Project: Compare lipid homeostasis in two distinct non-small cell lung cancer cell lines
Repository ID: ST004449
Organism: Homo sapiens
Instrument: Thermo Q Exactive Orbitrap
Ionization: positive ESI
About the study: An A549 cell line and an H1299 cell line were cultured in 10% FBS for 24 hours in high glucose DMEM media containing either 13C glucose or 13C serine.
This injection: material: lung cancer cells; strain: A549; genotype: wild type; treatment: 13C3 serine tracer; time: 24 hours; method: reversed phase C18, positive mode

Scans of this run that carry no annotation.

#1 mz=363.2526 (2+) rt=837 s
57.0701:100;149.0231:100;167.0339:2;99.1168:2;152.7787:2

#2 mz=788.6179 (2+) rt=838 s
184.0731:100;86.0962:7;124.9996:4;60.0809:3;211.0064:2

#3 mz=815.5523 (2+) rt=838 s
184.0731:100;86.0963:8;124.9996:3

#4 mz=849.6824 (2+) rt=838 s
666.6125:100;86.0965:60;661.6097:47;790.5993:47;146.9814:43;184.0732:29;67.0542:17;398.3712:16;124.2802:14;148.0461:13;164.7213:13;82.2571:13;65.8313:13;89.0191:13

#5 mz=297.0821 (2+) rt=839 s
299.0611:100;283.0300:18;281.0502:11;266.9984:3;91.0572:3;73.0467:2;225.0423:2;265.0194:2

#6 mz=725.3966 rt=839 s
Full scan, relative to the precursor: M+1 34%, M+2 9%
643.5245:100;91.9979:85;57.0700:81;697.9402:76;400.0394:63;97.1012:61;352.2926:58;67.0542:57;201.9294:53

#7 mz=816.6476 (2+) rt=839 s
184.0730:100;185.0768:8;86.0962:8;124.9995:4

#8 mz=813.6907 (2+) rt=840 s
266.2748:100;184.0732:79;267.2782:47;253.2715:16;633.6297:13;265.2713:11;254.2753:9;86.0963:8;284.2856:6;635.6375:5;69.0697:3;285.2869:3;264.2671:3;385.3840:3

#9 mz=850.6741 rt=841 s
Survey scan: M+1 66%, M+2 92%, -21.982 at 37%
850.6726:100;484.3235:6;667.6179:6;184.0735:5;791.6107:3;709.6089:3;536.2676:2;276.0748:2;83.0858:2;768.3647:2;427.5192:2;59.9716:2;332.3689:2;356.8313:2

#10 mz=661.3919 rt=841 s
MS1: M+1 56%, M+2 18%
229.0011:100;171.0138:45;213.0062:33;197.0109:21;247.0119:19;357.1349:17;661.3890:15;91.0540:14;337.1100:13;214.9856:12;155.0186:11;644.5844:10;323.0912:10;392.3083:9

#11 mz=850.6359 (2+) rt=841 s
184.0730:100;484.3226:77;667.6202:41;423.3838:37;709.6122:35;86.0964:32;95.0854:25;146.9819:21;791.6093:18;83.0854:18;81.0699:18;688.6219:18;91.9907:16;69.0700:14

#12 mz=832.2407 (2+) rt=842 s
184.0732:100;266.2743:27;299.0610:17;355.0682:16;267.2780:14;91.0574:12;239.0943:11;167.0551:9;253.2716:8;285.0096:7;86.0964:7;73.0467:7;359.0274:6;185.0770:6

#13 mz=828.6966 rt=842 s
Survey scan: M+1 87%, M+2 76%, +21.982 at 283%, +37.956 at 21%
264.2680:100;184.0731:97;252.2679:19;630.6168:14;282.2791:9;185.0769:8;86.0962:8;124.9996:5;618.6152:4;81.0696:4;632.6323:3;95.0854:3;83.0854:3;685.6075:3

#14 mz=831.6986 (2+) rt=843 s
184.0731:100;266.2746:24;267.2778:15;299.0612:10;86.0963:7;355.0708:7;239.0944:5;633.6231:5;285.0087:5;91.0572:5;253.2711:5;185.0766:5;167.0552:4;359.0272:4

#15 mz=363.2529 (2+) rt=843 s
149.0231:100;57.0700:97;99.1168:3;104.9921:3

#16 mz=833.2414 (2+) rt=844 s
184.0730:100;299.0613:43;91.0573:28;356.0708:26;355.0688:26;167.0552:22;300.0607:17;239.0944:16;285.0092:16;359.0277:13;73.0468:12;149.0450:11;185.0766:9;286.0105:8

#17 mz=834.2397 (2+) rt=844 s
184.0732:100;299.0615:36;91.0572:29;73.0468:24;239.0944:23;355.0689:22;285.0089:19;167.0553:18;301.0598:14;356.0709:14;357.0675:13;225.0423:11;185.0768:11;300.0614:9

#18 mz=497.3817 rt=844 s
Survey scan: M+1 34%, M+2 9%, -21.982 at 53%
497.3793:100;167.9572:46;72.0950:38;63.9114:30;60.9414:27

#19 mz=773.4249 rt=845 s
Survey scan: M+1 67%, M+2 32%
184.0725:100;773.4268:86;516.2881:56;62.9070:43

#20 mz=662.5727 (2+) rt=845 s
341.3053:100;229.0014:89;230.0017:43;213.0065:33;57.0700:31;71.0853:30;95.0853:29;91.0540:26;171.0137:24;203.1789:22;81.0698:20;91.9920:17;85.1011:16;358.1397:16

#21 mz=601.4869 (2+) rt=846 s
229.0013:100;214.9850:45;601.4870:35;213.0064:24;197.0114:23;232.9953:17;247.0118:16;198.9904:11;283.0858:11;281.1050:9;267.0890:9;209.9781:6;215.2197:6;67.5649:6

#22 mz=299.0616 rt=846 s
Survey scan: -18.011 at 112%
285.0276:100;283.0486:43;299.0623:21;268.9974:16;73.0467:13;227.0396:12;284.0305:9;91.0574:7;281.0609:7;135.0038:7;267.0191:6;247.9698:5;229.0222:5;215.8166:5

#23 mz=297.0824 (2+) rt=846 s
299.0611:100;283.0299:21;281.0505:10;266.9987:3;91.0573:3;225.0427:3;73.0468:2;265.0180:2

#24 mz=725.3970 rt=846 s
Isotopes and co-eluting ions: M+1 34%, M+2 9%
356.4110:100;355.2351:89;473.2027:85;143.8383:80;195.1866:74;339.7934:73;68.0096:72;86.9068:67;131.1058:65

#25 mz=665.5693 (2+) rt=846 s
381.3830:100;383.3996:94;100.1119:82;647.6410:49;665.5650:44;364.3560:28;366.3708:26;215.1130:23;499.0653:22;119.3665:21;600.1263:21;161.5365:19;101.2753:18;53.1390:16

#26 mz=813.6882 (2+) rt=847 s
184.0732:100;266.2748:9;86.0963:6;211.0065:5;267.2788:3;207.9970:3;349.3386:3;772.2272:2;120.9659:2;146.2785:2;243.3059:2;467.0695:2;165.9678:2;89.2518:2

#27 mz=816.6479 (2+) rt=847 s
184.0732:100;86.0963:9;185.0770:7;211.0080:5;120.9664:3;124.9999:2

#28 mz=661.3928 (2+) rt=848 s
171.0136:100;229.0014:96;213.0054:34;155.0191:21;153.0032:21;91.0542:19;214.9852:19;644.5839:19;392.3072:19;197.0114:18;247.0102:18;337.1086:14;357.1368:14;323.0944:13

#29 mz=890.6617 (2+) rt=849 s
146.9815:100;707.5904:49;86.0963:40;126.1916:17;317.7762:15;605.3316:14;626.1398:14;406.8310:13;79.9315:11;79.1698:11;62.1409:11;61.7824:10

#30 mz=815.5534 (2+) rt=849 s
184.0731:100;86.0963:9;211.0078:7;266.2745:4;120.9659:3;124.9996:3;185.0764:2

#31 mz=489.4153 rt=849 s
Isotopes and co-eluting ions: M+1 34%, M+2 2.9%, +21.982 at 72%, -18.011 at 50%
414.0385:100;443.1828:93;104.9600:92;91.9905:91

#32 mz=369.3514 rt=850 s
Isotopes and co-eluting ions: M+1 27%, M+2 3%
369.3484:100;161.1321:54;147.1165:49;95.0853:41;109.1010:38;135.1166:37;324.3257:34;81.0697:29;175.1478:28;149.1323:24;83.0855:18;97.1009:18;123.1165:17;133.1010:14

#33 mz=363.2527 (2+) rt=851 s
149.0231:100;57.0700:97;99.1165:5

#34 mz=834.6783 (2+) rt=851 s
834.6759:100;184.0736:30;214.1749:7;725.0168:7;484.9294:7;428.1040:7;127.8686:6;480.3140:6;236.9213:6;73.5483:6;111.5936:6;101.5395:6;92.9114:5;84.3785:5

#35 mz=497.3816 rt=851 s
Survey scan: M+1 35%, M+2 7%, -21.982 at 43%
497.3799:100;177.4142:28;215.2171:28;81.1429:27;52.1596:26;144.5234:26;118.0191:25

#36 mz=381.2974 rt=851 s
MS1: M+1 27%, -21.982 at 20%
381.2944:100;75.8912:15;68.0396:15;193.9380:14;53.9286:12;50.9463:11

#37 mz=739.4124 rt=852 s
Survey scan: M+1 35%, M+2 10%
484.9418:100;456.6542:88;200.1463:82;251.0258:75

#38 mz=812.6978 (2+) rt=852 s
264.2678:100;282.2787:13;184.0728:12;252.2676:11;266.2748:8;207.9977:7;632.6296:5;95.0853:4;214.7941:3;511.3985:3;120.9657:3;227.1267:3;67.0542:3;202.4877:3

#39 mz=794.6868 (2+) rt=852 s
264.2679:100;606.5520:9;282.2789:9;252.2683:8;95.0853:4;57.0700:4;81.0698:4;91.9914:4;71.0853:3;69.0699:3;656.5038:3;184.0727:3;67.0542:3;368.3887:3

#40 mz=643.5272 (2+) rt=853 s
643.5274:100;91.9916:26;257.0977:16;171.0136:15;161.3557:12;94.0722:12;110.6790:12;102.8251:11;90.7623:11;68.2477:11;103.0811:10;75.6309:10;52.8172:9;52.4021:9

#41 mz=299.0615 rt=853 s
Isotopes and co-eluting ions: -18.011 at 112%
285.0278:100;283.0486:51;299.0638:34;268.9958:15;267.0186:11;91.0569:8;135.0021:8;73.0468:7;227.0394:6;159.1152:5;222.7981:5;62.9819:5;77.8937:5

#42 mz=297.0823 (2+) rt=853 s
299.0609:100;283.0298:18;281.0502:10;266.9984:4;91.0571:3;225.0425:2;73.0466:2

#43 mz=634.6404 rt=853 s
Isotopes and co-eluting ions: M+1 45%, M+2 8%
266.2746:100;284.2865:16;262.2528:10;253.2714:9;265.2713:9;264.2675:5;86.0817:3;53.0628:3;214.8937:3;57.0530:3

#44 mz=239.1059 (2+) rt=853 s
239.1055:100;131.1177:10;225.0422:3;89.0596:2;88.0754:2;80.9475:2;221.0936:2;95.0851:1;227.0201:1;84.0806:1;112.0990:1;135.4624:1;57.0698:1;85.1005:1

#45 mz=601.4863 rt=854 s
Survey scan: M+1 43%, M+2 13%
229.0012:100;214.9850:52;213.0063:34;601.4826:26;197.0113:23;198.9906:21;247.0114:19;91.9986:11;283.0837:11;232.9958:10;297.1004:9;412.3500:7;483.4678:7;351.7406:7

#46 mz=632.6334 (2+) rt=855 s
264.2679:100;282.2773:16;252.2684:12;91.9918:3;345.1379:3;371.8660:3;201.0424:3;482.2650:3;312.1303:3;453.5531:3;103.0087:3;394.8615:3;95.0856:3;260.1731:3

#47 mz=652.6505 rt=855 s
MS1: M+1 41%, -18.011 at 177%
266.2745:100;60.0556:17;284.2840:15;253.2710:12;265.2707:7;264.2677:4;90.9224:4;411.0902:4;354.7212:3;144.0120:3;300.1808:3;50.0247:3;400.0372:3;67.0369:3

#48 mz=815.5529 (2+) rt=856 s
184.0731:100;266.2746:52;267.2780:24;86.0962:9;253.2711:6;284.2852:5;265.2716:4;124.9996:4;211.0078:3;285.2885:3;264.2678:2;635.6406:2

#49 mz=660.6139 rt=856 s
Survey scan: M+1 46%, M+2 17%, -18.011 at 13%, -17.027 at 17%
171.0136:100;391.3051:44;643.5855:25;153.0030:22;155.0189:20;91.9918:6;137.0087:6;218.1534:5;557.6185:5;407.3059:4;624.6252:4;104.9518:4;75.0416:4

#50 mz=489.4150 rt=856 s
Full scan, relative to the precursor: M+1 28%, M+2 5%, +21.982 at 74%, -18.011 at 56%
234.0020:100;127.8340:97;115.9437:95;179.1712:90

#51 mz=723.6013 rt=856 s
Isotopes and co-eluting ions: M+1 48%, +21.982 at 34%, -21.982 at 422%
723.5948:100;91.9976:18;355.3385:14;138.8848:11;174.0216:10;121.1352:8;67.9578:8;110.8513:8

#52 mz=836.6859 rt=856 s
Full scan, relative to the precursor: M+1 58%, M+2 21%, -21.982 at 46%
836.6836:100;638.8836:1;487.7708:1;326.2924:1;208.7701:1;508.2765:1

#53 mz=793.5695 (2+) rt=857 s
605.5494:100;71.0855:29;95.0855:28;109.1011:24;57.0700:23;81.0699:22;97.1012:19;67.0541:17;83.0852:16;85.1010:12;69.0698:11;121.1009:11;211.2897:10;504.6859:10

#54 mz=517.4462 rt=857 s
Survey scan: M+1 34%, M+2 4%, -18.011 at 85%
102.4071:100;356.5856:97;82.9448:92;66.6484:77;75.4679:73;55.3922:71;56.9100:71

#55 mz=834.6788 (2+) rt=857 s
834.6777:100;184.0733:4;437.4596:2;91.9980:2;747.4819:2;193.6593:1;237.1154:1;70.2538:1;60.3133:1

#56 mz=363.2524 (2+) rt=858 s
149.0232:100;57.0701:99;91.9986:4;99.1164:3

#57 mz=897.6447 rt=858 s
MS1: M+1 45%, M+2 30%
656.6198:100;780.6140:88;86.0962:55;146.9817:48;654.6106:45;778.6053:24;184.0730:18;827.8911:17;839.6947:14;538.0379:14;845.6716:13;460.4948:12;320.8006:12;89.0085:11

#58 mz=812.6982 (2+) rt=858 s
264.2680:100;282.2782:10;252.2687:10;184.0732:3;207.9983:2;632.6284:2

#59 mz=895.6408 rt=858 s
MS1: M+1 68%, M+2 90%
654.6133:100;184.0731:77;778.6078:62;86.0963:40;146.9820:33;837.6725:23;185.0763:9;785.0444:7;861.3266:6;364.0499:6;115.8707:6;454.8106:6;227.1752:6;272.7133:5

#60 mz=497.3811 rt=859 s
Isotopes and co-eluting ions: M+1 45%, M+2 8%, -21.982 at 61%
497.3806:100;210.1315:69;175.9846:61;77.9615:55

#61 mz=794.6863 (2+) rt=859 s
264.2679:100;252.2681:11;606.5547:10;282.2794:10;83.0855:5;109.1009:4;95.0852:4;71.0856:3;319.2193:3;355.2898:3;665.8371:3;69.0700:3;67.0541:3;419.6628:2

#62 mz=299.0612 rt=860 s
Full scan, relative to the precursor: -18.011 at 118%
285.0278:100;283.0483:49;299.0617:24;268.9959:18;73.0467:12;227.0386:12;91.0573:11;267.0182:9;95.0862:8;129.9111:7;150.0847:7;173.9336:7;91.9974:7;80.9471:7

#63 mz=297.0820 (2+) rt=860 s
299.0611:100;283.0300:21;281.0502:10;266.9987:4;91.0572:3;73.0467:3;225.0426:2

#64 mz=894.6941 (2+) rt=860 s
184.0732:100;86.0963:9;124.9998:4;91.9912:4;103.3460:3;647.3405:2;779.2405:2;478.7626:2;465.3989:2;304.6443:2;107.9585:2;374.8716:2;126.2154:2;137.4272:2

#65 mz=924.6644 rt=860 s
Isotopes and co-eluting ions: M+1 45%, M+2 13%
656.6223:100;780.6129:87;146.9812:33;86.0959:25;839.6877:23;609.4590:15;678.8625:12;692.7528:12;144.1093:12;449.9685:12;505.3792:12;278.1887:10;425.4794:10

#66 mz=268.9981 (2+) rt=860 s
104.9921:100;186.9949:7;62.9819:4

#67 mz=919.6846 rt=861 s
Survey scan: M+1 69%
654.6143:100;778.6057:89;184.0730:43;86.0962:43;146.9815:36;837.6761:19;91.9978:6;614.6230:5;443.7484:4;602.1420:4;71.0727:4

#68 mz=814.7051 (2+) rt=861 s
266.2750:100;184.0733:62;284.2858:10;265.2715:9;264.2679:7;253.2724:6;86.0962:5;91.9987:4;124.9994:4;83.0855:4;634.6340:4;413.8115:4;100.5856:3;347.5265:3

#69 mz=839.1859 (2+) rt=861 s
656.6195:100;655.6176:82;86.0963:69;146.9814:60;779.6115:40;780.6114:38;654.6176:11;475.2773:5;264.2675:5;71.0728:4;484.9399:4;156.3085:4;116.3367:4;183.7115:4

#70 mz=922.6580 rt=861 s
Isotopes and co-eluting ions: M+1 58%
654.6158:100;778.6044:99;657.6240:57;146.9812:52;781.6212:47;86.0962:41;837.6758:34;656.6182:27;91.9908:15;840.6946:15;780.6113:14;350.1749:11;600.6738:10;696.0074:10

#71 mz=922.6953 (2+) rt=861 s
654.6131:100;778.6113:81;781.6213:58;657.6232:57;86.0963:55;146.9813:53;837.6740:32;656.6180:27;840.7015:14;950.6889:13;697.8960:12;276.2892:10;332.6489:10;92.9298:9

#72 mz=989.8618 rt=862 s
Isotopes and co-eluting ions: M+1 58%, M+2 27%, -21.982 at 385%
689.5945:100;989.8597:85;425.7423:5;446.7462:5;86.0964:5;561.2993:4;535.9935:4;880.1317:4;340.3352:4;301.1901:4;120.1240:4;97.9262:3

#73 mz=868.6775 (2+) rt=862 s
184.0732:100;656.6171:22;780.6113:11;654.6151:10;657.6284:9;655.6190:9;779.6108:9;781.6237:8;778.6085:8;839.6880:6;146.9814:6;838.6848:5;837.6846:4;1640.8099:4

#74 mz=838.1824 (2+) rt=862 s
654.6144:100;146.9816:59;86.0963:42;655.6183:41;778.6076:32;779.6140:18;71.0728:4;779.7341:3;227.9035:3;241.4360:3;448.3600:3;294.3227:3;355.9974:3;242.9408:3

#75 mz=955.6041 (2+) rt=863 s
656.6218:100;654.6130:74;778.6079:60;780.6110:54;837.6732:42;839.6877:25;779.6103:18;655.6171:14;838.6887:10;146.9818:9;980.2756:8;244.1544:6;449.7135:6;200.5682:6

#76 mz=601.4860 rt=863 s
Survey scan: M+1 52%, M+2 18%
229.0007:100;214.9857:63;601.4851:49;213.0060:41;247.0114:24;197.0108:21;267.0903:18;228.9806:17;461.7605:13;78.0020:12;59.9072:12;204.2192:11

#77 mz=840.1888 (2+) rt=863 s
656.6210:100;146.9817:48;86.0963:46;780.6116:39;657.6253:31;781.6122:9;616.6317:7;71.0729:5;655.6252:4;492.1542:4;356.2542:4;284.5678:4;249.0455:3;347.1744:3

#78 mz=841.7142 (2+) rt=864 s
184.0731:100;658.6273:14;86.0963:13;146.9816:6;782.6190:5;124.9997:4;657.6226:3;60.0809:2

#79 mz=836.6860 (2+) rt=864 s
836.6820:100;184.0732:21;146.9811:19;868.2962:15;654.5951:15;81.0697:15;86.0966:14;77.7384:13;273.8368:13;61.9358:12;84.4969:11;89.4120:11;66.9181:10

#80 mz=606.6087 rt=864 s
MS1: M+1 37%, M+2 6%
266.2749:100;284.2847:12;253.2715:11;265.2714:8;264.2677:2;283.2820:2;337.3769:2;94.0705:2

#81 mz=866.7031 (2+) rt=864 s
866.6944:100;683.6411:76;86.0963:37;184.0731:32;146.9814:27;807.6279:22;760.6995:15;356.4962:14;359.8310:14;456.7583:13;101.7526:11;63.2695:10;63.1689:10

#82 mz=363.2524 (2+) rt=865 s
149.0231:100;57.0700:84;99.1168:3

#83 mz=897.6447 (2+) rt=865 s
656.6222:100;780.6151:60;654.6151:49;146.9814:46;86.0962:45;778.6029:32;839.6829:24;655.6162:11;779.6018:9;616.6304:8;837.6793:7;272.7133:7;415.1937:7;346.0524:7

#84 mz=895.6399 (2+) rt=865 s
654.6132:100;184.0732:82;778.6068:65;86.0966:39;146.9814:36;837.6754:16;185.0770:8;370.8631:6;273.0853:6;356.4128:6;182.7283:5;396.7798:5;188.8949:5;115.5860:5

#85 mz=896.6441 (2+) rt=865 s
655.6212:100;779.6073:81;146.9816:52;86.0961:43;184.0734:31;654.6141:27;778.6007:18;838.6748:15;476.4144:10;522.6916:10;221.4380:9;196.0375:9;122.4691:9;294.2909:9

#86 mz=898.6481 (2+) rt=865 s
657.6188:100;146.9817:97;781.6129:87;655.6174:83;656.6253:50;840.6883:46;779.6031:45;86.0963:42;780.6238:28;577.1199:28;638.4700:27;723.3684:26;277.5190:25;221.2327:23

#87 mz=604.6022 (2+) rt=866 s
264.2681:100;282.2783:13;252.2686:11;236.2367:9;82.0650:5;81.0696:3;254.2459:2;339.4709:2;398.2460:2;95.0854:2

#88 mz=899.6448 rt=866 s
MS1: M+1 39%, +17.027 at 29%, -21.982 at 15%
780.6116:100;656.6222:83;146.9813:72;86.0962:60;91.9980:51;782.6186:42;345.7403:31;697.2983:31;588.2764:30;750.8329:30;205.2347:29;170.9219:27;77.0556:25

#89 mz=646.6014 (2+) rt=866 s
646.6020:100;277.2139:14;278.2177:10;370.3570:3;619.8714:3;174.7469:3;215.4406:3;340.8644:3;157.0586:3;60.4998:2;88.5052:2;105.3378:2;76.4875:2;72.6541:2

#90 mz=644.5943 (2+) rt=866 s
644.5944:100;434.2990:5;295.9557:5;102.4802:4;492.8749:4;98.1886:4;60.3460:4;66.7486:4;91.7495:4;129.8605:4;199.7116:4;50.0513:3

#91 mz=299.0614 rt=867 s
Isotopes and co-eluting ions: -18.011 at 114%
285.0275:100;283.0476:54;299.0651:32;268.9955:17;267.0158:15;91.0571:13;227.0399:13;62.9820:10;135.0028:9;73.0467:8;176.1088:6
